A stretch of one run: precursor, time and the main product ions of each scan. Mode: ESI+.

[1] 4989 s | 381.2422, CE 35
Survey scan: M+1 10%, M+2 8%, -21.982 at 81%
BEGIN PEAKS
200.054/2.9
210.875/2.1
229.143/2.8
281.127/2.0
291.222/3.9
303.364/2.4
322.262/2.8
363.310/100.0
364.362/7.5
371.832/5.7
END PEAKS

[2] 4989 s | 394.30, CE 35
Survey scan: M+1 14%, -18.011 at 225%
BEGIN PEAKS
120.943/10.2
146.936/3.0
149.877/14.2
153.916/4.7
248.090/6.1
249.027/6.0
252.280/6.0
254.245/2.3
260.057/15.7
271.198/13.4
274.061/6.7
276.945/35.3
283.238/8.8
285.200/16.7
293.115/9.8
295.363/17.3
296.103/17.3
297.287/5.1
301.036/14.2
304.218/31.8
311.165/16.0
330.185/6.7
331.206/5.1
333.347/17.9
334.306/3.7
338.336/9.6
341.379/100.0
345.428/9.2
358.239/4.4
358.925/10.2
360.147/17.4
365.833/8.5
375.987/85.7
376.898/67.1
378.910/15.2
END PEAKS

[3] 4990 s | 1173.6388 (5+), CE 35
BEGIN PEAKS
1068.855/3.2
1354.121/3.7
1881.424/14.3
1885.375/2.5
1919.757/14.0
1920.446/7.0
1931.068/2.1
1935.731/17.1
1945.403/6.6
1947.340/7.0
1955.931/4.5
1970.434/2.8
1975.052/85.1
1977.997/4.7
1979.391/4.8
1980.431/40.1
1981.573/21.9
1983.998/11.7
1985.472/4.0
1987.246/4.6
1990.305/13.3
1992.429/11.3
1999.025/100.0
1999.741/4.6
END PEAKS

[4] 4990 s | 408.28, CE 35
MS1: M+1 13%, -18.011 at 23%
BEGIN PEAKS
118.947/7.9
135.151/9.1
155.117/4.7
191.209/5.2
211.164/12.2
217.996/4.7
219.000/10.4
223.284/17.9
241.019/13.6
265.084/67.1
279.204/10.0
281.094/14.3
283.118/10.7
285.135/4.4
287.040/16.2
289.050/13.8
309.238/12.5
311.307/23.9
314.268/20.5
318.182/46.9
324.293/13.2
341.259/78.6
342.925/7.6
355.068/5.7
358.743/4.4
361.398/11.2
364.354/20.3
365.208/6.2
372.118/24.7
373.348/13.9
377.336/9.1
385.174/19.5
389.700/44.7
390.390/100.0
391.317/43.9
408.277/6.7
END PEAKS

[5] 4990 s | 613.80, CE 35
BEGIN PEAKS
176.190/6.2
207.073/4.7
249.286/4.8
355.093/8.6
355.763/8.3
359.051/7.0
368.774/9.3
374.448/9.8
383.125/13.0
409.271/11.9
450.120/6.5
455.319/9.0
462.235/16.9
464.186/4.6
485.558/3.1
492.015/16.7
493.072/23.3
501.399/17.5
508.251/26.2
530.197/11.1
539.147/4.6
552.231/5.8
557.115/7.7
559.241/6.2
566.498/10.9
568.251/9.3
570.410/7.8
582.451/3.4
584.934/5.1
595.252/23.8
596.335/100.0
597.671/29.5
END PEAKS

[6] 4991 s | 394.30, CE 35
BEGIN PEAKS
167.875/5.5
181.052/6.0
217.097/9.4
224.003/12.6
257.184/10.4
295.030/48.2
305.157/12.2
323.155/49.1
327.390/8.3
328.728/7.1
343.055/12.5
349.379/19.7
362.083/40.3
363.055/8.8
372.237/19.6
376.313/100.0
377.361/61.2
380.372/4.3
END PEAKS

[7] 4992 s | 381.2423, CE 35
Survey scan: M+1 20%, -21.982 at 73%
BEGIN PEAKS
267.172/2.6
321.198/2.8
345.260/3.9
363.325/100.0
364.309/4.0
END PEAKS

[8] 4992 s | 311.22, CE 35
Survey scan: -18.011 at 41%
BEGIN PEAKS
125.017/2.2
168.968/2.6
182.981/3.5
184.805/4.9
194.867/3.0
211.027/3.6
217.259/2.2
234.978/3.0
251.099/3.1
253.192/11.2
264.306/2.4
265.201/3.1
269.734/2.6
275.279/19.1
293.171/100.0
END PEAKS

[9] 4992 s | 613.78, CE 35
BEGIN PEAKS
265.163/19.1
278.340/16.5
298.894/15.4
340.687/21.8
342.181/19.3
369.173/16.3
409.098/12.8
419.321/36.3
428.033/10.1
433.088/33.4
442.353/24.1
471.232/16.7
497.237/27.1
513.336/100.0
521.328/12.7
551.241/35.0
560.464/80.0
568.301/20.6
569.310/19.4
575.777/38.4
577.266/58.0
578.356/22.7
583.527/46.3
595.200/69.9
596.194/80.8
END PEAKS

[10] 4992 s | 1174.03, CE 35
BEGIN PEAKS
315.006/29.3
513.039/25.3
936.612/75.3
1041.560/93.2
1126.200/73.7
1144.740/37.1
1157.382/51.1
1159.661/100.0
END PEAKS

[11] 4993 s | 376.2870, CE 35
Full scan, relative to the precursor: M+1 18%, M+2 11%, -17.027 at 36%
BEGIN PEAKS
125.168/4.3
146.826/3.0
182.956/8.2
194.987/7.9
249.144/7.7
275.202/2.1
294.107/15.5
295.194/7.3
300.152/5.3
302.350/2.8
312.337/6.5
323.131/13.0
326.833/44.7
328.682/4.5
330.390/9.5
331.366/4.8
335.193/4.6
341.326/100.0
345.089/6.4
346.187/4.8
348.309/3.4
357.919/36.9
358.954/58.9
361.107/5.5
366.897/21.2
END PEAKS

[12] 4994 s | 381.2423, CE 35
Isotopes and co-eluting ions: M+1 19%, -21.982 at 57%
BEGIN PEAKS
287.232/2.1
291.162/5.9
293.238/3.0
309.303/2.4
321.119/2.0
345.244/2.2
363.250/100.0
364.222/4.3
372.294/3.0
END PEAKS

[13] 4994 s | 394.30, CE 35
BEGIN PEAKS
128.972/15.6
133.077/37.9
169.170/10.6
183.174/17.3
199.247/10.7
213.023/32.2
244.158/18.3
250.078/10.6
282.181/8.9
285.006/10.0
304.293/27.4
308.302/10.0
313.883/35.1
315.013/13.0
324.136/7.1
333.061/12.9
333.990/16.8
341.296/77.4
350.271/17.8
366.232/9.8
377.382/100.0
END PEAKS

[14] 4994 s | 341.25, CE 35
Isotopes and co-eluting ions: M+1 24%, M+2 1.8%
BEGIN PEAKS
259.046/7.3
294.054/2.7
307.170/5.6
325.233/100.0
END PEAKS

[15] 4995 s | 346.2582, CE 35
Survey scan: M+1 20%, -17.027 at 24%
BEGIN PEAKS
109.060/9.2
126.842/6.8
135.131/8.1
151.098/13.1
152.923/8.1
159.004/5.0
165.091/9.8
179.116/6.5
183.125/22.9
184.129/8.5
189.071/5.6
193.034/14.5
197.167/5.5
199.211/7.1
209.135/13.5
211.060/27.8
219.219/5.9
227.152/25.5
235.066/11.8
237.178/5.5
239.163/22.2
241.305/6.9
251.081/7.2
252.778/11.7
257.297/11.1
261.322/5.6
269.282/14.9
279.192/43.2
293.321/11.0
297.080/6.7
310.299/55.5
311.060/28.8
314.994/33.3
328.217/100.0
329.167/63.3
337.217/6.9
END PEAKS

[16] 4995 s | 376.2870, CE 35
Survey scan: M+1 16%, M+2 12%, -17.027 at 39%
BEGIN PEAKS
182.918/5.4
226.866/7.0
255.144/2.6
264.238/13.6
267.061/7.9
302.167/6.9
335.188/2.9
341.325/100.0
345.194/3.8
359.193/58.6
367.203/5.8
END PEAKS

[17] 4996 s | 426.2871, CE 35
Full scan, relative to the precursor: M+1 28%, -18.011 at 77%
BEGIN PEAKS
139.091/2.8
164.931/3.4
166.123/3.8
229.198/3.4
239.127/3.8
245.283/4.1
270.324/3.7
279.284/8.3
281.204/6.9
297.142/3.3
299.365/4.0
304.164/5.5
314.174/3.0
321.981/3.5
336.011/22.6
337.267/5.3
339.332/14.1
354.425/3.1
356.271/2.6
362.884/8.2
364.169/3.6
365.294/2.7
366.436/5.7
377.348/2.6
381.366/3.2
382.351/9.4
385.114/7.3
390.146/4.9
391.025/4.9
398.134/6.2
398.780/7.6
406.963/12.5
408.242/100.0
409.263/7.3
411.334/2.6
413.487/3.9
END PEAKS

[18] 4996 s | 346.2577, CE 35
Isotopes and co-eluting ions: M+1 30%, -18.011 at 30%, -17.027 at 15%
BEGIN PEAKS
125.141/17.3
149.046/21.4
154.971/14.7
159.059/13.8
162.984/4.8
167.117/7.3
172.963/9.5
177.150/4.7
178.031/5.4
190.945/12.8
193.223/6.2
195.070/10.4
199.069/25.2
214.274/5.8
222.079/5.8
223.207/6.0
224.183/5.1
231.137/4.3
235.092/5.0
239.038/11.5
241.010/7.2
243.969/5.0
247.135/11.2
249.144/8.0
251.273/21.1
254.865/7.1
256.989/4.8
275.240/12.9
279.262/34.0
293.338/47.8
305.106/14.6
310.348/19.9
311.043/14.5
315.359/14.1
328.258/100.0
329.235/68.7
END PEAKS

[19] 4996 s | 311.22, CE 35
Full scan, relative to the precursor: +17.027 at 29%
BEGIN PEAKS
137.097/2.1
181.052/2.6
185.119/2.6
225.255/2.9
237.037/2.7
239.203/2.4
253.144/9.7
265.970/2.7
267.312/2.1
275.272/13.0
283.080/2.0
293.196/100.0
293.936/2.0
END PEAKS

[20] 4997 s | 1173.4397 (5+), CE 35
BEGIN PEAKS
941.021/9.5
1125.905/11.0
1403.720/6.6
1592.685/7.9
1630.033/7.1
1704.023/8.8
1759.555/7.3
1806.812/9.2
1853.605/8.4
1889.983/43.2
1898.448/6.7
1907.841/10.1
1910.166/8.7
1911.981/63.1
1918.368/25.7
1928.046/13.2
1934.797/11.3
1946.504/15.9
1947.724/8.1
1952.900/7.0
1955.218/99.1
1959.608/7.1
1966.453/10.8
1972.092/12.7
1973.449/40.9
1974.928/14.4
1975.931/6.6
1980.090/36.9
1983.777/11.6
1984.523/11.5
1987.296/100.0
1989.832/11.6
1990.461/8.1
1991.496/6.6
1995.337/7.6
1996.062/61.4
END PEAKS

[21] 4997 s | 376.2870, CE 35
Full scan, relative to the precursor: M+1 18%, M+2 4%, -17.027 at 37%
BEGIN PEAKS
121.087/5.4
122.158/5.1
122.879/5.1
124.988/4.8
141.062/23.8
167.134/7.0
173.857/6.2
175.082/6.0
179.118/2.7
186.239/7.3
215.181/8.1
217.237/7.6
234.226/7.9
279.053/19.4
283.348/4.9
284.144/7.0
289.899/8.9
291.292/2.9
309.224/17.9
310.239/26.1
311.014/2.7
313.195/2.7
322.249/4.9
326.163/23.4
327.143/45.0
332.898/6.3
335.232/10.0
340.662/13.6
341.319/100.0
344.915/10.6
348.370/5.9
358.110/92.0
359.103/77.1
END PEAKS

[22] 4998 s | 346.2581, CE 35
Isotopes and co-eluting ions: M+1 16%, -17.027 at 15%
BEGIN PEAKS
109.005/6.6
127.026/11.1
136.943/7.8
147.191/16.5
151.080/10.2
159.120/11.5
161.091/8.8
163.090/7.4
167.059/9.0
178.869/7.9
185.160/7.5
192.889/5.9
195.160/6.5
207.007/8.0
215.105/5.1
223.155/11.6
224.860/12.4
227.218/10.1
233.020/5.1
235.267/18.4
237.229/10.0
243.116/27.1
253.268/7.8
259.926/7.9
261.278/6.8
269.189/10.3
279.298/8.7
285.239/5.5
293.282/71.5
304.153/6.2
310.223/33.5
310.932/10.9
316.270/8.8
328.271/100.0
329.245/50.9
332.662/5.7
END PEAKS

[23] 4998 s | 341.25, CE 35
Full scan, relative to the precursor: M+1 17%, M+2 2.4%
BEGIN PEAKS
259.089/4.8
307.270/8.3
325.201/100.0
END PEAKS

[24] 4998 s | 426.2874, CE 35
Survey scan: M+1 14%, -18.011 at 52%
BEGIN PEAKS
172.865/2.3
181.041/2.2
214.848/5.7
232.185/2.6
240.083/2.3
281.308/3.4
282.711/2.9
293.119/2.1
299.923/2.4
309.992/7.7
312.003/5.0
322.207/3.9
328.335/2.5
332.818/3.6
336.224/2.6
348.078/3.5
353.979/2.4
363.257/2.9
367.271/7.9
377.443/6.6
380.259/3.5
381.186/3.5
382.302/2.5
390.908/11.1
393.467/2.7
395.351/16.6
408.133/100.0
409.226/6.5
END PEAKS

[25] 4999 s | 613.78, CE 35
BEGIN PEAKS
192.106/45.6
423.752/100.0
491.421/40.3
534.421/67.5
564.768/94.0
568.231/89.6
569.404/36.6
583.012/51.4
END PEAKS

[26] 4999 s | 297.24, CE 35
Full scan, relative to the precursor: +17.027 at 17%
BEGIN PEAKS
153.119/4.1
196.991/10.1
221.166/2.8
224.971/2.1
237.179/3.6
239.213/15.5
243.061/5.5
261.239/6.2
279.203/100.0
287.924/11.5
288.829/2.0
END PEAKS

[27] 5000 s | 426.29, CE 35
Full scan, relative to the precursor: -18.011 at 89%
BEGIN PEAKS
149.075/2.4
174.111/6.0
208.141/2.7
208.831/2.3
241.113/10.6
249.062/6.5
263.108/3.8
279.955/3.7
307.300/4.0
321.041/2.2
326.236/4.1
336.357/5.2
339.748/4.9
344.671/2.1
353.351/5.4
356.896/11.1
366.432/3.2
367.289/5.5
368.069/3.8
368.895/3.8
377.021/3.7
379.952/5.7
381.320/3.1
382.459/2.2
385.026/4.7
390.170/8.3
395.366/11.1
408.254/100.0
409.135/11.3
END PEAKS

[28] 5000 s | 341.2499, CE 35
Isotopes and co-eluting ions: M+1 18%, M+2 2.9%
BEGIN PEAKS
259.077/5.3
307.158/7.3
325.336/100.0
END PEAKS

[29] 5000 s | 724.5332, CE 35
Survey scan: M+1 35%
BEGIN PEAKS
325.876/2.6
390.802/2.4
488.359/2.7
562.126/3.4
664.385/8.8
670.515/3.1
680.547/10.9
688.622/19.5
706.605/100.0
END PEAKS

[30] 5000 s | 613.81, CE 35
BEGIN PEAKS
204.002/11.6
275.092/11.0
337.287/28.8
375.406/37.7
397.465/79.1
399.246/32.2
429.462/41.6
441.264/16.0
442.124/17.2
443.353/36.4
461.244/17.2
484.346/19.1
524.474/6.2
552.353/17.8
553.474/22.4
577.236/41.8
595.210/100.0
596.379/50.0
END PEAKS

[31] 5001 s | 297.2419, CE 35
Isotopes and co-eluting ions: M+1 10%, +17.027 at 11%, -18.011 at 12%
BEGIN PEAKS
183.000/3.0
197.187/3.0
239.153/13.2
243.157/4.1
253.077/2.6
261.193/8.0
279.184/100.0
288.209/3.0
END PEAKS

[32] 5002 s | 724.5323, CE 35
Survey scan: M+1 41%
BEGIN PEAKS
241.176/4.8
371.446/2.2
457.662/6.5
491.373/3.2
564.488/2.5
633.675/5.8
652.498/5.1
670.441/5.9
678.747/2.9
688.610/33.0
692.701/5.2
706.609/100.0
END PEAKS

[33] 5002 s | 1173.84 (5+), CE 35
BEGIN PEAKS
861.508/4.4
876.835/4.1
1089.753/4.0
1155.534/21.0
1190.735/19.0
1228.920/3.5
1307.647/20.4
1407.450/25.4
1773.144/5.6
1800.244/5.1
1801.267/10.6
1806.646/8.8
1863.033/3.9
1864.853/10.6
1900.166/9.2
1918.336/24.5
1924.078/5.9
1935.658/3.5
1936.432/9.8
1942.142/100.0
1943.714/11.3
1950.911/32.0
1958.651/7.9
1960.559/3.7
1961.656/88.5
1966.410/16.9
1970.976/5.1
1971.834/34.6
1974.042/3.5
1974.835/23.5
1979.470/6.6
1981.040/13.7
1982.203/47.3
1984.280/30.2
1994.090/3.6
1997.398/14.7
END PEAKS

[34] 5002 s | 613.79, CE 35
BEGIN PEAKS
226.972/6.5
288.963/5.1
299.827/4.0
315.239/11.0
337.333/4.0
350.069/5.2
356.922/7.4
358.327/12.9
362.331/5.1
383.906/10.7
388.338/22.9
430.524/2.5
441.441/2.5
443.310/26.2
445.128/4.8
452.288/3.3
463.168/2.2
479.368/11.9
505.044/19.1
508.155/5.9
515.736/8.5
519.720/7.4
520.463/13.6
522.133/6.2
553.523/22.0
555.266/9.9
555.937/3.1
556.963/9.0
567.057/8.4
576.757/11.8
577.402/6.8
578.413/4.6
579.507/4.5
586.229/8.3
595.313/55.9
596.385/100.0
END PEAKS

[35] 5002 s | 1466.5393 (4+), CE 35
BEGIN PEAKS
1419.441/8.5
1772.243/11.2
1805.258/6.9
1849.330/3.2
1854.182/3.5
1861.431/3.4
1882.135/4.2
1883.956/37.0
1885.809/13.7
1886.913/57.5
1890.052/4.8
1907.199/4.8
1920.810/14.1
1927.983/3.1
1934.760/4.1
1939.986/5.9
1949.183/4.0
1951.522/4.0
1954.236/100.0
1955.431/13.7
1958.856/94.5
1960.538/21.6
1962.356/19.0
1965.135/11.9
1967.048/82.6
1968.359/3.0
1969.077/84.2
1971.709/5.4
1974.781/3.4
1977.090/33.2
1978.084/10.8
1980.615/6.2
1984.872/4.1
1993.732/10.3
1995.625/5.4
1999.833/8.8
END PEAKS

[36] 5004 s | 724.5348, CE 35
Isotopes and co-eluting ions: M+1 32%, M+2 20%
BEGIN PEAKS
514.369/2.2
652.565/3.6
670.644/3.7
679.624/2.8
688.583/12.8
695.161/2.5
706.546/100.0
END PEAKS

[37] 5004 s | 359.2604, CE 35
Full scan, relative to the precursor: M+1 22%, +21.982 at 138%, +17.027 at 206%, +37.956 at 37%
BEGIN PEAKS
186.983/3.1
251.302/17.6
265.329/10.0
315.282/5.4
323.316/6.5
341.277/100.0
END PEAKS

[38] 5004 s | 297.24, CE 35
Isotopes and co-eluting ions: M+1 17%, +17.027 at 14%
BEGIN PEAKS
122.973/2.3
183.008/7.4
196.940/2.1
211.196/5.2
219.225/2.2
225.135/6.2
233.040/3.0
237.249/8.5
239.139/16.3
243.146/5.3
261.059/8.0
279.139/100.0
281.179/3.3
288.036/6.4
288.712/2.7
END PEAKS

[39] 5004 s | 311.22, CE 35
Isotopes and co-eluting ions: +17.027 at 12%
BEGIN PEAKS
185.150/5.6
225.222/3.7
227.158/2.0
228.912/2.4
247.120/2.1
253.042/9.4
265.151/2.5
269.239/2.2
275.269/16.3
283.318/3.1
291.131/2.7
293.148/100.0
293.956/2.1
END PEAKS

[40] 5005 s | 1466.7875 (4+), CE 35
BEGIN PEAKS
1848.844/9.5
1850.460/4.0
1863.150/4.8
1884.543/78.1
1889.152/7.6
1898.556/3.9
1899.949/6.7
1900.883/7.0
1915.997/7.6
1921.901/7.4
1927.355/13.8
1932.505/39.0
1935.697/12.1
1939.102/11.9
1945.641/100.0
1946.475/3.8
1947.202/3.8
1954.197/13.9
1955.195/14.8
1956.852/3.9
1958.896/9.0
1965.333/5.3
1971.212/61.0
1971.997/8.1
1973.818/34.0
1979.174/3.9
1980.541/4.2
1982.702/4.0
1985.558/14.7
1990.856/66.6
1993.316/12.5
1994.409/91.9
1995.009/92.6
1996.046/51.8
1997.762/4.5
1999.671/12.4
END PEAKS

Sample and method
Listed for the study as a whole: food metagenome, blank sample
Acquired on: LTQ-FT (Thermo Fisher Scientific)
This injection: food: Honey; organism: food metagenome
Dataset: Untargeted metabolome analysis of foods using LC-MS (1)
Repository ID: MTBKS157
